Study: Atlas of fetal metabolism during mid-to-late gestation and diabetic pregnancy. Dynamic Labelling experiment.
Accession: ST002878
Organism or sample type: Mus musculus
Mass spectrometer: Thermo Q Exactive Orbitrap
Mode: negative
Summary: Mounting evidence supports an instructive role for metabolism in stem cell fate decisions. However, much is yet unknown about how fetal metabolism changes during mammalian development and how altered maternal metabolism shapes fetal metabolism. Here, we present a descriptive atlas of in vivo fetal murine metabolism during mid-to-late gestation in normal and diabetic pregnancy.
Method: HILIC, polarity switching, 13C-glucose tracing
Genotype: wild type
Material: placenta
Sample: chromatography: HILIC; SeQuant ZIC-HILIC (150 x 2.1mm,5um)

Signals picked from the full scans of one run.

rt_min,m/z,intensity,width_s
0.21,290.0283,3.8e4,96
0.76,125.8986,9.9e3,30
0.93,125.8988,1.3e4,40
0.99,247.0597,1.4e4,50
0.99,264.0046,1.0e4,46
1.04,226.0087,2.2e4,56
1.04,119.9455,9.3e3,46
1.10,227.0557,3.2e4,56
1.10,180.9248,9.3e3,53
1.15,224.0118,5.8e4,53
1.15,316.8786,2.7e4,53
1.15,167.0524,2.3e4,13
1.15,338.8599,1.3e4,50
1.15,92.9266,1.3e4,40
1.21,246.0562,1.4e5,53
1.21,196.0637,6.5e4,56
1.21,248.0532,5.1e4,53
1.21,328.1672,1.4e4,50
1.21,256.9120,1.4e4,53
1.21,169.8324,1.1e4,46
1.21,288.9080,1.1e4,36
1.21,229.0529,1.1e4,46
1.21,330.9179,1.0e4,40
1.21,94.9237,8.9e3,33
1.26,114.9348,2.8e4,33
1.26,132.8664,1.8e4,60
1.26,312.9069,1.6e4,50
1.26,134.8635,1.1e4,56
1.32,210.9304,2.7e4,50
1.32,417.1786,2.0e4,53
1.32,233.9231,1.0e4,46
1.32,246.8971,9.0e3,43
1.37,208.9334,6.6e4,50
1.37,232.9236,5.7e4,56
1.37,286.9111,2.1e4,50
1.37,145.0503,1.8e4,40
1.37,318.8755,1.2e4,46
1.37,329.9761,1.1e4,50
1.37,282.8990,8.7e3,23
1.54,144.0553,9.5e3,80
1.64,279.1613,6.8e4,19
1.64,313.1644,5.7e4,25
1.69,299.2580,1.6e5,12
1.69,307.2634,1.3e5,12
1.69,810.5266,1.2e5,12
1.69,295.2267,9.3e4,12
1.69,114.9347,5.1e4,32
1.75,197.1535,2.0e5,16
1.75,223.0274,1.6e5,16
1.75,241.0710,1.4e5,16
1.75,746.5101,9.5e4,12
1.75,239.0587,9.2e4,16
1.75,249.1488,7.3e4,28
1.75,105.0443,6.1e4,19
1.75,120.0552,5.7e4,38
1.75,134.0345,5.6e4,25
1.80,296.2584,2.1e5,9
1.80,794.5532,1.6e5,13
1.80,569.2671,1.4e5,22
1.80,616.4691,1.3e5,13
1.80,294.2427,1.2e5,9
1.80,169.1219,9.3e4,25
1.80,386.1808,5.5e4,22
1.80,134.8933,4.4e4,16
1.80,167.0525,3.7e4,32
1.85,165.0394,2.1e5,13
1.85,313.2375,1.6e5,13
1.85,213.1121,1.3e5,16
1.85,199.1329,1.3e5,22
1.85,221.0808,1.3e5,19
1.85,273.1700,1.1e5,16
1.85,299.1855,5.2e4,13
1.85,192.1017,4.0e4,19
1.85,177.0907,3.7e4,16
1.85,299.1491,2.8e4,13
1.90,159.1011,1.8e5,13
1.90,185.1170,1.5e5,25
1.90,259.1542,1.3e5,9
1.90,326.2326,9.9e4,13
1.90,227.1278,7.6e4,16
1.90,239.1283,4.7e4,13
1.96,381.2026,1.2e5,13
1.96,141.0907,9.7e4,19
1.96,271.1180,9.1e4,16
1.96,229.1071,9.1e4,13
1.96,143.0699,8.8e4,35
1.96,156.1016,8.3e4,16
1.96,241.1072,7.8e4,16
1.96,99.0437,7.5e4,16
1.96,169.0857,7.2e4,19
1.96,211.0963,6.7e4,19
1.96,257.1386,6.6e4,19
1.96,243.1229,6.6e4,13
1.96,155.0699,6.5e4,19
1.96,259.1180,6.2e4,13
1.96,269.1023,6.0e4,25
1.96,225.1121,5.9e4,16
1.96,273.1337,5.3e4,19
1.96,285.1334,4.8e4,16
1.96,153.0907,4.7e4,19
